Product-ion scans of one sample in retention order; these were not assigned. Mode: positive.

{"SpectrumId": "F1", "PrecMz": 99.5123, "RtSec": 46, "mz_values": [98.0045,97.0123,96.0068,95.0283,91.8616,88.0219,88.0048,87.0056,81.9369,79.0160], "intensity_values": [31.0,31.5,51.5,27.0,17.5,35.5,32.5,100.0,33.5,30.0]}

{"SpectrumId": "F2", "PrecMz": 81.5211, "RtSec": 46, "mz_values": [79.5169,79.0196], "intensity_values": [87.6,100.0]}

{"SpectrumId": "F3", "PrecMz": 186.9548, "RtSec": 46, "mz_values": [181.9536,175.0434,170.0820,170.0535,169.0905,168.9509,167.0083,165.9490,163.9627,163.9409,159.9624,151.0351,146.0634,143.9523,139.0857,123.9258,110.0717,105.9340,100.9486,98.9771,86.0909,84.9585], "intensity_values": [44.4,100.0,40.0,46.6,74.4,22.2,26.7,48.9,57.8,62.2,78.8,44.4,48.9,52.2,65.5,75.5,57.8,60.0,22.2,81.1,43.3,60.0]}

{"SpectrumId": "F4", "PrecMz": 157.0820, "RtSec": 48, "mz_values": [157.0825,141.0951,137.0583,134.0266,133.8794,112.0859,106.9903,104.0317,97.8786], "intensity_values": [100.0,27.6,22.6,18.7,13.2,36.6,25.3,17.1,21.8]}

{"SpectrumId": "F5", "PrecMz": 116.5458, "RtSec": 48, "mz_values": [96.5049], "intensity_values": [100.0]}

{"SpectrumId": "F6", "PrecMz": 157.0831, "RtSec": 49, "mz_values": [157.0802,147.1372,146.9588,139.9640,127.9591,123.0820,121.1007,116.9908,115.0701,113.0765,110.0676,106.9862,98.1069,97.9927,97.0250,95.9725,93.0678], "intensity_values": [100.0,15.0,10.9,11.1,11.5,13.9,15.0,12.9,4.1,10.2,14.8,9.4,4.4,13.5,14.8,8.1,9.6]}

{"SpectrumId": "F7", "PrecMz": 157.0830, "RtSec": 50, "mz_values": [157.0813,149.1016,141.0998,139.1147,139.0687,132.9654,125.0036,124.0077,116.0680,113.0574,112.0841,111.0500,107.0047,106.9882,100.0738,97.0661,93.0697,91.0234,87.0415], "intensity_values": [100.0,8.7,17.5,16.8,36.9,11.0,21.7,11.3,12.9,10.7,24.9,22.0,16.2,8.7,15.9,16.2,18.8,18.4,25.2]}

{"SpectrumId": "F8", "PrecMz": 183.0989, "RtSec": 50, "mz_values": [183.1008,180.0121,178.9788,170.1961,165.0821,159.9704,147.9412,143.9929,143.1164,142.9809,141.9591,140.9534,137.0583,131.9757,125.0675,123.1106,123.0378,122.0542,113.9633,109.1041,97.9689,84.9621], "intensity_values": [56.2,14.7,11.6,9.4,14.4,100.0,19.7,10.8,15.5,16.3,51.0,17.2,15.2,13.6,14.1,16.3,14.4,13.3,26.9,18.8,15.0,17.2]}

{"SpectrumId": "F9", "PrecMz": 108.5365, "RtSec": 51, "mz_values": [99.0107,98.6155,98.5111,97.5121], "intensity_values": [17.6,5.5,100.0,29.0]}

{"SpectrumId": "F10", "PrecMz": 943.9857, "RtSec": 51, "mz_values": [943.9948,941.4890,882.8218,866.3729,795.1302,756.5676,748.8831,722.0691,710.5188,642.5226,578.9258,556.9875,551.5260,465.1475,445.0769,439.0833,434.0037,338.0840,328.9575,229.0497,225.1076,225.0837], "intensity_values": [100.0,17.3,17.7,19.1,18.6,18.6,19.1,17.7,26.8,22.7,19.1,18.2,17.3,21.8,17.7,18.2,18.2,19.1,20.5,21.4,23.2,21.4]}

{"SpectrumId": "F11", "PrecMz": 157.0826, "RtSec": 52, "mz_values": [157.0832,153.1039,147.0695,147.0285,141.0878,139.1138,139.0833,138.1448,129.0135,121.0940,112.0877,111.0708,106.9902,97.0621,95.0670], "intensity_values": [100.0,8.0,8.3,10.4,7.7,9.9,6.3,12.6,10.5,4.4,9.5,9.5,9.7,2.7,7.8]}

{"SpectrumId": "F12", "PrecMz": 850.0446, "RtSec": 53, "mz_values": [850.0433,809.0048,808.0048,696.0737,693.9879,594.2789,591.8196,568.9009,527.5898,504.9887,483.9532,451.9471,440.0665,405.1221,369.0141,359.9628,268.9100,260.9506,248.9283,228.9262,228.0728,166.0898], "intensity_values": [56.3,29.6,100.0,16.9,16.9,16.9,18.0,18.3,21.1,18.3,25.7,23.9,18.7,19.0,16.6,18.7,17.6,19.0,16.6,20.8,21.1,22.2]}

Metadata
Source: Homo sapiens
MS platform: maXis
Extract: ethanol-water (1:1)
Method: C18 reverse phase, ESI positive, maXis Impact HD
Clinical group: healthy
Material: skin swab, thumb
Title: Forensic study, swabs of hands and objects, 80 volunteers.
Keywords: Forensic, Objects, Human habitat, Hands, Skin, Swab
MassIVE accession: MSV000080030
